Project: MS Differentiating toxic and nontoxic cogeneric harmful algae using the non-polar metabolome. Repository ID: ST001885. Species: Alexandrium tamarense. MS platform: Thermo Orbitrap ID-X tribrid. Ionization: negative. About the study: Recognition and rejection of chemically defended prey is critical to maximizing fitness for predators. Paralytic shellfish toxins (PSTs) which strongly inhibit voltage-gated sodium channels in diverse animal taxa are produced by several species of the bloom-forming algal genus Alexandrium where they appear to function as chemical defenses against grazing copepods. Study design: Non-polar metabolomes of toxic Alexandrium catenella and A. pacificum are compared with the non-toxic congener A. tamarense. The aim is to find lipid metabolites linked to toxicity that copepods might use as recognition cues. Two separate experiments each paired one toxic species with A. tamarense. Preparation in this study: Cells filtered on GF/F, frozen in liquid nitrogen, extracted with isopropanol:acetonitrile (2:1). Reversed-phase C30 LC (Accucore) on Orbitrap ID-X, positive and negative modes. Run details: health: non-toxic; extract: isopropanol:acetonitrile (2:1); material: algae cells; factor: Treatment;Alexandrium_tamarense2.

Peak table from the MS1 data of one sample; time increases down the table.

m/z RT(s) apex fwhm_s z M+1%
484.337 110 1.4e5 9 - -
567.353 110 1.3e5 15 - -
456.342 110 1.3e5 11 - -
557.369 110 1.2e5 27 - -
706.474 111 4.1e5 4 - -
527.360 111 2.9e5 12 1 36
443.338 111 2.0e5 10 - -
385.215 111 1.4e5 4 - -
485.283 111 1.4e5 4 - -
725.379 111 1.2e5 3 - -
449.164 111 6.8e5 5 - -
764.396 111 1.7e5 4 - -
861.465 111 1.4e5 5 - -
471.333 111 1.3e5 24 - -
524.369 111 1.2e5 9 - -
712.947 112 5.5e5 9 - -
437.328 112 4.5e5 25 - -
353.212 112 4.2e5 6 1 33
159.975 112 4.0e5 12 - -
458.236 112 2.2e5 4 - -
156.981 112 1.9e5 8 - -
395.153 112 1.9e5 5 - -
795.418 112 1.8e5 7 - -
641.336 112 1.7e5 7 - -
733.381 112 1.3e5 7 - -
400.315 112 1.2e5 8 - -
395.244 112 3.6e5 6 1 20
1049.534 112 1.7e5 12 1 64
405.017 112 1.5e5 38 - -
637.372 112 1.4e5 4 - -
669.422 112 1.4e5 29 - -
160.974 112 1.2e5 9 - -
257.213 113 3.9e5 7 - -
303.200 113 1.4e5 7 - -
861.434 113 1.4e5 6 1 42
635.337 113 1.3e5 4 - -
438.331 113 1.8e5 7 - -
599.380 113 1.5e5 9 - -
524.337 113 1.5e5 4 - -
454.326 113 1.3e5 17 - -
355.019 113 1.3e5 43 - -
1174.547 113 1.3e5 2 - -
477.126 114 7.8e5 5 - -
609.328 114 6.2e5 6 1 46
823.543 114 4.6e5 6 1 49
755.407 114 1.4e5 5 - -
869.548 115 4.8e5 7 1 52
491.194 115 3.7e5 3 - -
537.184 115 2.5e5 4 - -
461.268 115 2.3e5 5 - -
413.177 115 2.1e5 4 - -
1263.361 115 1.6e5 4 1 97
717.408 115 1.5e5 5 1 74
264.161 115 1.6e5 8 - -
299.099 115 1.4e5 13 - -
580.361 115 1.3e5 6 - -
1001.387 115 1.3e5 4 - -
383.223 115 1.2e5 6 - -
307.195 116 7.5e5 6 1 15
737.172 116 2.3e5 4 - -
382.304 116 1.7e5 12 - -
367.231 116 2.2e5 3 - -
897.372 117 6.3e5 3 1 73
822.440 117 5.3e5 7 - -
716.393 117 3.4e5 4 - -
417.211 117 1.8e5 8 - -
402.114 117 1.8e5 3 - -
483.274 117 1.6e5 6 - -
1365.976 117 1.4e5 73 - -
536.345 117 4.7e5 4 1 31
495.334 117 2.4e5 52 - -
1299.540 117 2.4e5 2 1 112
593.359 117 1.9e5 4 - -
204.989 117 1.2e5 32 - -
1158.552 118 3.9e5 3 1 79
763.948 118 1.7e5 6 - -
539.321 118 1.6e5 3 - -
523.348 118 1.4e5 6 - -
554.377 118 1.3e5 17 - -
381.243 118 7.9e5 4 1 33
559.327 118 1.9e5 15 - -
828.567 118 1.9e5 5 1 52
699.381 118 1.7e5 4 - -
762.553 118 1.7e5 3 - -
373.010 118 1.4e5 69 - -
547.381 118 1.2e5 4 - -
588.375 119 3.9e5 4 1 43
327.254 119 3.0e5 11 1 34
229.196 119 2.2e5 5 - -
602.352 120 7.0e5 7 - -
823.443 120 1.3e5 7 - -
481.329 120 1.2e5 4 - -
271.228 120 4.8e5 7 - -
369.243 120 3.9e5 4 1 35
509.290 120 2.9e5 6 - -
476.302 120 2.4e5 4 - -
1513.099 121 4.5e5 4 1 103
716.895 121 2.1e5 10 - -
526.335 121 2.1e5 6 - -
759.501 121 2.0e5 3 - -
421.260 121 1.8e5 6 - -
1091.720 121 1.7e5 5 - -
449.252 121 1.4e5 3 - -
475.252 121 1.3e5 3 - -
524.337 121 6.7e5 6 - -
429.286 121 3.3e5 5 1 28
603.355 121 2.4e5 7 - -
1654.089 121 2.3e5 4 1 101
583.385 121 2.2e5 24 - -
1551.395 121 1.8e5 3 - -
1235.717 121 1.7e5 2 2 88
1305.711 121 1.6e5 3 2 141
1480.400 121 1.4e5 2 1 68
629.348 122 3.8e5 6 1 52
381.231 122 3.8e5 4 - -
507.370 122 3.3e5 12 - -
1796.081 122 2.1e5 4 - -
445.260 122 2.0e5 8 1 46
709.384 122 6.8e5 6 1 30
735.501 122 4.3e5 3 1 51
333.220 122 2.8e5 6 - -
498.389 122 2.7e5 11 - -
293.176 122 1.7e5 9 - -
491.269 122 1.6e5 2 - -
747.396 122 1.5e5 3 - -
723.469 122 1.3e5 7 - -
755.495 122 1.3e5 2 - -
437.023 122 1.3e5 64 - -
543.391 122 1.2e5 19 - -
469.354 123 7.7e5 14 1 30
613.432 123 2.9e5 16 - -
293.213 123 1.9e5 3 - -
678.363 123 1.8e5 6 - -
451.251 123 1.3e5 4 - -
583.327 123 1.2e5 3 - -
285.244 123 2.3e5 4 - -
580.339 123 2.1e5 3 - -
425.252 123 2.0e5 4 - -
508.374 123 1.4e5 6 - -
789.331 124 5.4e5 3 1 43
505.303 124 2.9e5 4 1 33
618.386 124 2.1e5 7 - -
413.327 125 7.9e5 9 1 28
425.258 125 7.8e5 4 1 19
407.317 125 5.6e5 6 1 24
383.328 125 5.1e5 3 1 31
275.202 125 4.3e5 4 - -
560.380 125 4.3e5 4 1 32
661.485 125 4.0e5 3 1 32
1269.530 125 3.4e5 5 1 102
451.180 125 2.4e5 3 - -
401.254 125 2.0e5 5 - -
341.306 125 1.7e5 6 - -
397.260 125 1.6e5 6 - -
615.332 125 1.5e5 6 - -
683.200 125 4.4e5 4 1 51
915.383 125 2.8e5 2 1 62
665.325 125 2.8e5 5 1 52
756.490 125 2.0e5 3 - -
489.336 125 1.7e5 4 - -
395.259 125 1.7e5 4 - -
231.932 125 1.5e5 4 - -
469.285 126 5.5e5 4 1 32
865.463 126 3.2e5 3 1 48
699.195 126 2.5e5 6 1 52
1279.356 126 2.4e5 3 1 87
538.316 126 2.3e5 6 - -
375.236 126 2.0e5 3 - -
911.505 126 1.8e5 5 - -
497.259 126 1.7e5 2 - -
419.295 126 1.4e5 3 - -
809.436 126 1.4e5 3 - -
790.511 126 5.5e5 4 1 56
489.278 126 5.2e5 4 - -
642.174 126 4.2e5 3 - -
670.417 126 3.9e5 4 1 41
381.247 126 3.8e5 7 - -
610.474 126 3.3e5 4 - -
349.236 126 2.6e5 2 - -
466.363 126 2.6e5 10 - -
515.339 126 2.1e5 3 - -
401.235 126 2.0e5 4 - -
505.285 126 1.9e5 3 - -
707.161 126 1.9e5 3 - -
399.348 126 1.8e5 8 - -
493.070 126 1.7e5 3 - -
475.320 126 1.3e5 2 - -
502.199 127 4.2e5 2 - -
513.311 127 3.9e5 4 - -
859.451 127 3.7e5 5 1 64
156.981 127 3.5e5 6 - -
1041.451 127 3.2e5 2 1 96
773.414 127 1.9e5 6 - -
514.384 127 1.4e5 6 - -
627.411 127 1.4e5 24 - -
685.215 127 6.6e5 4 1 50
987.515 127 6.3e5 5 1 49
427.307 127 5.8e5 6 1 26
501.287 127 5.6e5 3 - -
399.312 127 4.4e5 8 - -
439.286 127 4.4e5 6 - -
510.389 127 3.5e5 10 - -
623.416 127 3.5e5 6 - -
667.442 127 3.2e5 6 1 35
596.425 127 2.9e5 7 - -
653.427 127 2.8e5 9 - -
557.336 127 2.8e5 3 - -
391.252 127 2.6e5 3 - -
875.560 127 2.6e5 3 1 65
681.458 127 2.5e5 5 - -
585.437 127 2.4e5 6 - -
440.289 127 2.2e5 3 - -
579.390 127 2.2e5 6 - -
735.409 127 2.0e5 4 - -
323.259 127 1.9e5 3 - -
693.458 127 1.9e5 10 - -
285.208 127 1.8e5 3 - -
639.411 127 1.7e5 7 - -
769.511 127 1.5e5 12 - -
761.461 127 1.4e5 4 - -
665.427 127 1.4e5 6 - -
668.482 127 1.3e5 6 - -
775.430 127 1.3e5 4 - -
415.270 127 1.3e5 2 - -
699.469 127 1.2e5 5 - -
497.386 128 7.9e5 12 - -
465.359 128 7.8e5 7 - -
662.346 128 7.1e5 4 1 37
481.354 128 7.1e5 14 1 40
569.405 128 6.2e5 7 1 25
581.405 128 6.2e5 6 1 39
812.941 128 5.8e5 8 1 22
597.437 128 5.8e5 5 - -
833.436 128 5.5e5 4 1 61
583.421 128 5.2e5 8 1 37
710.505 128 4.7e5 3 - -
625.432 128 4.6e5 7 1 32
353.215 128 4.1e5 5 - -
421.275 128 4.1e5 3 1 30
401.270 128 3.8e5 4 - -
541.376 128 3.5e5 5 1 48
655.442 128 3.4e5 11 - -
523.365 128 3.2e5 30 - -
669.458 128 3.1e5 6 1 48
665.463 128 2.9e5 7 - -
719.140 128 2.9e5 3 - -
791.426 128 2.8e5 3 - -
1005.507 128 2.5e5 7 - -
607.421 128 2.5e5 5 - -
768.428 128 2.2e5 7 - -
610.440 128 2.0e5 6 - -
707.347 128 2.0e5 3 - -
641.427 128 1.9e5 13 - -
585.400 128 1.8e5 17 - -
781.511 128 1.8e5 11 - -
707.474 128 1.8e5 6 - -
605.442 128 1.7e5 6 - -
751.500 128 1.6e5 4 - -
698.493 128 1.4e5 4 - -
649.432 128 1.4e5 7 - -
625.395 128 1.4e5 16 - -
741.516 128 1.3e5 7 - -
727.500 128 1.3e5 9 - -
549.381 128 1.2e5 9 - -
854.542 128 7.8e5 4 1 63
553.412 128 7.3e5 14 1 45
523.305 128 6.7e5 4 - -
471.370 128 5.6e5 6 1 33
421.332 128 5.6e5 4 1 31
499.365 128 5.3e5 8 1 31
485.385 128 5.0e5 6 1 28
527.397 128 4.8e5 11 1 38
485.349 128 4.8e5 4 - -
565.410 128 4.5e5 7 1 45
513.381 128 4.3e5 7 - -
551.397 128 4.2e5 5 1 51
555.390 128 4.1e5 15 1 47
567.390 128 4.0e5 13 1 37
611.416 128 4.0e5 13 1 33
593.442 128 3.9e5 4 - -
729.404 128 3.5e5 4 1 53
679.479 128 2.7e5 5 - -
452.347 128 2.7e5 6 - -
651.448 128 2.7e5 10 - -
493.354 128 2.6e5 9 - -
725.484 128 2.6e5 8 - -
325.184 128 2.6e5 6 - -
627.447 128 2.5e5 9 1 48
695.474 128 2.5e5 6 - -
599.416 128 2.4e5 17 - -
521.386 128 2.3e5 12 - -
593.405 128 2.0e5 6 - -
325.275 128 1.9e5 4 - -
709.453 128 1.8e5 9 - -
341.212 128 1.8e5 2 - -
787.410 128 1.6e5 4 - -
683.437 128 1.6e5 15 - -
755.495 128 1.6e5 9 - -
783.526 128 1.5e5 11 - -
476.271 128 1.5e5 5 - -
706.380 128 1.4e5 4 - -
695.437 128 1.2e5 11 - -
685.453 128 1.2e5 10 - -
474.272 128 1.2e5 3 - -
569.442 129 5.9e5 4 1 28
511.365 129 5.9e5 14 1 42
595.421 129 5.9e5 7 - -
467.338 129 5.9e5 23 1 33
639.387 129 5.7e5 3 1 37
479.375 129 5.4e5 7 1 32
723.417 129 5.2e5 4 1 54
579.426 129 5.0e5 5 1 30
868.459 129 4.8e5 3 1 58
753.410 129 4.6e5 3 1 52
851.471 129 4.6e5 3 - -
639.447 129 4.3e5 5 1 40
413.364 129 4.2e5 5 - -
863.447 129 4.0e5 3 1 50
537.381 129 3.9e5 11 1 45
1305.711 129 3.6e5 3 1 65
795.467 129 3.3e5 2 - -
553.376 129 3.2e5 33 - -
597.400 129 3.1e5 15 1 51
787.477 129 3.0e5 2 - -
429.286 129 3.0e5 5 - -
854.491 129 2.8e5 3 - -
713.389 129 2.8e5 4 - -
424.352 129 2.7e5 4 - -
535.402 129 2.6e5 4 - -
621.437 129 2.5e5 6 - -
638.471 129 2.3e5 6 - -
519.301 129 2.1e5 3 - -
703.388 129 2.1e5 6 - -
577.411 129 2.0e5 6 - -
635.453 129 2.0e5 6 - -
557.405 129 2.0e5 12 - -
697.363 129 1.9e5 6 - -
741.479 129 1.9e5 9 - -
765.410 129 1.9e5 3 - -
563.395 129 1.9e5 6 - -
676.916 129 1.8e5 7 - -
713.485 129 1.7e5 5 - -
663.448 129 1.7e5 4 - -
765.516 129 1.7e5 4 - -
737.485 129 1.6e5 8 - -
699.357 129 1.3e5 5 - -
697.396 129 1.3e5 12 - -
1033.539 129 1.2e5 5 - -
471.333 129 1.2e5 4 - -
755.419 130 5.6e5 3 1 43
353.306 130 4.4e5 4 - -
609.437 130 4.2e5 18 - -
637.432 130 3.5e5 10 1 39
335.226 130 2.9e5 4 - -
496.373 130 2.8e5 6 - -
499.401 130 2.8e5 13 - -
705.404 130 2.8e5 6 1 53
173.435 130 2.8e5 9 - -
558.192 130 2.5e5 4 - -
683.474 130 2.5e5 10 - -
384.275 130 2.4e5 2 - -
465.305 130 2.4e5 3 - -
969.505 130 2.2e5 6 - -
609.400 130 2.1e5 24 - -
654.467 130 2.0e5 17 - -
791.397 130 1.8e5 11 - -
701.373 130 1.6e5 6 - -
596.461 130 1.5e5 6 - -
499.201 130 1.5e5 4 - -
721.490 130 1.4e5 3 - -
723.469 130 1.3e5 6 - -
426.367 130 1.3e5 6 - -
1055.467 130 4.9e5 3 1 89
475.268 130 4.4e5 4 - -
788.496 130 3.4e5 4 1 56
753.404 130 2.7e5 7 - -
377.237 130 2.6e5 4 - -
564.344 130 2.6e5 3 - -
497.295 130 2.3e5 2 - -
527.301 130 1.8e5 3 - -
505.354 130 1.7e5 3 - -
584.461 130 1.3e5 6 - -
168.836 131 8.0e5 4 - -
271.228 131 7.8e5 4 - -
1283.545 131 6.3e5 3 1 81
879.478 131 6.0e5 7 1 66
395.263 131 4.3e5 4 - -
1289.489 131 2.4e5 2 1 74
893.494 131 2.3e5 12 1 51
877.462 131 2.2e5 6 - -
918.990 131 1.8e5 3 - -
749.485 131 1.3e5 4 - -
671.474 131 1.2e5 13 - -
1215.376 131 3.3e5 2 1 58
961.517 131 3.0e5 6 1 55
355.321 131 2.7e5 4 - -
449.268 131 2.7e5 3 - -
583.315 131 1.4e5 3 - -
1261.381 132 6.6e5 3 1 103
725.377 132 3.1e5 3 2 55
